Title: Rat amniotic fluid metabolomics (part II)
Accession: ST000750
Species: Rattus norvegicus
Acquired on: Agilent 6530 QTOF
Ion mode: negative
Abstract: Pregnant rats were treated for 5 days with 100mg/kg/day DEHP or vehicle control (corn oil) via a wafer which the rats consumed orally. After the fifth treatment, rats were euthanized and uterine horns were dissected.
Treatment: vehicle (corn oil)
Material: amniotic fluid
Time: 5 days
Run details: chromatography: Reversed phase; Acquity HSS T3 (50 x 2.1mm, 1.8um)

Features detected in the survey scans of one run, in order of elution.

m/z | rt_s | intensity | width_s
253.007 | 45 | 1.6e3 | 4
354.930 | 45 | 1.5e3 | 4
164.834 | 45 | 1.3e3 | 5
186.977 | 45 | 1.0e3 | 3
196.051 | 45 | 1.0e3 | 4
184.020 | 45 | 5.0e3 | 4
206.002 | 45 | 3.7e3 | 3
234.859 | 45 | 2.3e3 | 4
161.043 | 45 | 2.1e3 | 6
208.001 | 45 | 2.0e3 | 2
156.914 | 45 | 1.7e3 | 6
207.049 | 45 | 1.5e3 | 14
99.008 | 45 | 1.1e3 | 6
352.775 | 45 | 1.1e3 | 2
176.900 | 45 | 1.1e3 | 5
286.843 | 45 | 1.1e3 | 4
160.960 | 46 | 1.9e3 | 4
224.978 | 46 | 1.7e3 | 4
294.816 | 46 | 1.3e3 | 5
292.819 | 46 | 1.3e3 | 5
150.042 | 46 | 1.2e3 | 5
154.917 | 46 | 4.3e3 | 4
213.889 | 46 | 3.5e3 | 2
223.973 | 46 | 3.2e3 | 3
210.989 | 46 | 2.0e3 | 3
958.972 | 46 | 1.5e3 | 2
120.038 | 46 | 1.5e3 | 7
291.889 | 46 | 1.2e3 | 2
329.930 | 46 | 1.1e3 | 4
207.002 | 46 | 1.0e3 | 3
204.941 | 47 | 5.3e3 | 3
206.941 | 47 | 3.4e3 | 2
143.031 | 47 | 2.9e3 | 3
332.951 | 47 | 2.8e3 | 3
122.024 | 47 | 1.8e3 | 4
225.972 | 47 | 1.4e3 | 3
268.931 | 47 | 1.1e3 | 3
260.999 | 47 | 4.7e3 | 3
103.004 | 47 | 3.6e3 | 5
316.956 | 47 | 2.6e3 | 3
266.929 | 47 | 2.3e3 | 3
328.103 | 47 | 2.1e3 | 5
245.026 | 47 | 2.0e3 | 4
162.965 | 47 | 1.3e3 | 4
320.984 | 48 | 2.8e3 | 3
232.982 | 48 | 2.7e3 | 5
326.985 | 48 | 2.7e3 | 3
253.092 | 48 | 2.4e3 | 4
381.037 | 48 | 2.2e3 | 3
267.069 | 48 | 2.0e3 | 6
231.046 | 48 | 1.9e3 | 5
331.070 | 48 | 1.7e3 | 3
162.959 | 48 | 1.6e3 | 5
371.011 | 48 | 2.9e3 | 4
287.039 | 48 | 2.3e3 | 3
425.065 | 48 | 2.2e3 | 6
375.017 | 49 | 1.5e3 | 4
351.105 | 49 | 1.4e3 | 4
300.941 | 49 | 1.0e3 | 7
294.974 | 49 | 1.0e3 | 3
254.982 | 49 | 5.4e3 | 9
243.962 | 49 | 4.0e3 | 2
85.030 | 49 | 2.2e3 | 8
326.051 | 49 | 1.9e3 | 3
420.049 | 49 | 1.7e3 | 2
419.043 | 49 | 1.6e3 | 4
349.115 | 49 | 1.3e3 | 4
251.077 | 49 | 1.2e3 | 5
412.017 | 49 | 1.1e3 | 5
464.071 | 49 | 1.0e3 | 3
391.067 | 50 | 4.2e3 | 3
394.977 | 50 | 2.8e3 | 4
196.027 | 50 | 2.8e3 | 5
339.018 | 50 | 2.5e3 | 3
396.976 | 50 | 2.0e3 | 3
286.056 | 50 | 1.9e3 | 3
488.042 | 50 | 1.8e3 | 3
388.096 | 50 | 1.7e3 | 5
449.022 | 50 | 1.6e3 | 5
303.926 | 50 | 1.6e3 | 4
334.093 | 50 | 1.5e3 | 9
366.023 | 50 | 1.4e3 | 8
304.934 | 50 | 1.4e3 | 6
296.068 | 50 | 1.3e3 | 3
421.990 | 50 | 1.2e3 | 6
69.035 | 50 | 1.1e3 | 4
478.960 | 50 | 1.1e3 | 3
305.941 | 50 | 3.1e3 | 5
245.952 | 50 | 2.2e3 | 6
482.110 | 50 | 1.2e3 | 4
113.028 | 51 | 4.6e3 | 3
341.041 | 51 | 4.3e3 | 6
389.053 | 51 | 3.6e3 | 3
323.027 | 51 | 2.7e3 | 3
399.073 | 51 | 2.5e3 | 2
363.025 | 51 | 1.9e3 | 3
447.011 | 51 | 1.7e3 | 4
327.933 | 51 | 1.7e3 | 3
443.102 | 51 | 1.3e3 | 4
301.913 | 51 | 1.2e3 | 5
308.938 | 51 | 9.9e2 | 4
221.012 | 51 | 5.4e3 | 7
374.118 | 51 | 2.8e3 | 5
388.099 | 51 | 1.6e3 | 5
242.054 | 51 | 1.3e3 | 4
191.142 | 51 | 1.3e3 | 7
390.108 | 51 | 1.2e3 | 8
221.071 | 52 | 2.1e3 | 7
165.037 | 52 | 1.9e3 | 8
68.051 | 52 | 1.8e3 | 4
400.007 | 52 | 1.8e3 | 6
277.067 | 52 | 1.6e3 | 10
275.057 | 52 | 1.2e3 | 3
249.978 | 52 | 2.9e3 | 4
332.963 | 52 | 2.4e3 | 8
88.040 | 52 | 2.4e3 | 4
68.996 | 52 | 2.2e3 | 7
309.967 | 52 | 2.1e3 | 8
177.039 | 52 | 2.1e3 | 5
479.118 | 52 | 2.0e3 | 4
400.002 | 52 | 2.0e3 | 6
331.955 | 52 | 1.9e3 | 5
279.187 | 52 | 1.7e3 | 5
343.045 | 52 | 1.5e3 | 8
252.986 | 52 | 1.4e3 | 2
169.020 | 52 | 1.0e3 | 6
409.049 | 52 | 1.0e3 | 5
259.003 | 53 | 4.9e3 | 6
229.047 | 53 | 4.8e3 | 4
239.059 | 53 | 2.1e3 | 5
115.012 | 53 | 2.0e3 | 2
231.049 | 53 | 1.7e3 | 5
434.084 | 53 | 1.3e3 | 4
212.875 | 53 | 1.1e3 | 6
212.009 | 53 | 1.1e3 | 9
402.111 | 53 | 9.9e2 | 5
314.884 | 53 | 9.8e2 | 3
415.055 | 53 | 3.0e3 | 6
360.127 | 53 | 2.3e3 | 6
269.960 | 53 | 2.1e3 | 3
241.043 | 53 | 1.6e3 | 3
215.162 | 53 | 1.2e3 | 5
234.861 | 53 | 1.0e3 | 6
483.974 | 53 | 1.0e3 | 3
283.052 | 54 | 5.4e3 | 5
101.024 | 54 | 3.8e3 | 6
418.030 | 54 | 1.7e3 | 7
353.944 | 54 | 1.2e3 | 6
180.991 | 54 | 4.4e3 | 4
282.049 | 54 | 3.0e3 | 6
202.973 | 54 | 1.9e3 | 3
96.961 | 55 | 5.8e3 | 13
350.039 | 55 | 3.8e3 | 7
295.987 | 55 | 3.4e3 | 4
182.990 | 55 | 1.7e3 | 3
404.019 | 55 | 1.7e3 | 5
216.908 | 55 | 1.6e3 | 8
236.075 | 55 | 1.1e3 | 3
264.058 | 55 | 5.7e3 | 4
335.107 | 55 | 3.0e3 | 4
272.081 | 55 | 2.1e3 | 4
289.066 | 55 | 2.0e3 | 5
128.137 | 55 | 1.6e3 | 3
159.030 | 55 | 1.5e3 | 6
267.988 | 55 | 9.9e2 | 3
166.048 | 56 | 3.9e3 | 5
71.014 | 56 | 3.2e3 | 3
379.968 | 56 | 2.3e3 | 4
407.150 | 56 | 1.6e3 | 2
252.982 | 56 | 1.4e3 | 3
381.962 | 56 | 1.3e3 | 5
426.147 | 56 | 1.3e3 | 5
147.091 | 56 | 9.8e2 | 3
116.033 | 58 | 4.4e3 | 8
525.023 | 58 | 2.3e3 | 2
644.106 | 58 | 1.3e3 | 2
463.075 | 58 | 1.2e3 | 3
361.098 | 58 | 2.0e3 | 3
586.148 | 58 | 1.9e3 | 2
448.991 | 60 | 2.6e3 | 2
319.000 | 60 | 1.9e3 | 4
474.019 | 60 | 1.3e3 | 4
435.960 | 60 | 9.8e2 | 3
427.010 | 61 | 5.8e3 | 3
250.975 | 61 | 4.2e3 | 2
325.016 | 61 | 3.0e3 | 3
524.985 | 61 | 2.8e3 | 3
272.958 | 61 | 2.1e3 | 3
430.919 | 61 | 1.6e3 | 3
619.040 | 61 | 1.3e3 | 3
442.980 | 61 | 1.3e3 | 2
207.050 | 61 | 1.1e3 | 7
247.040 | 61 | 5.6e3 | 5
259.001 | 61 | 3.4e3 | 6
213.001 | 61 | 2.0e3 | 5
354.934 | 61 | 1.9e3 | 5
320.987 | 61 | 1.5e3 | 4
568.945 | 61 | 9.7e2 | 3
409.001 | 62 | 1.8e3 | 3
425.002 | 62 | 1.3e3 | 4
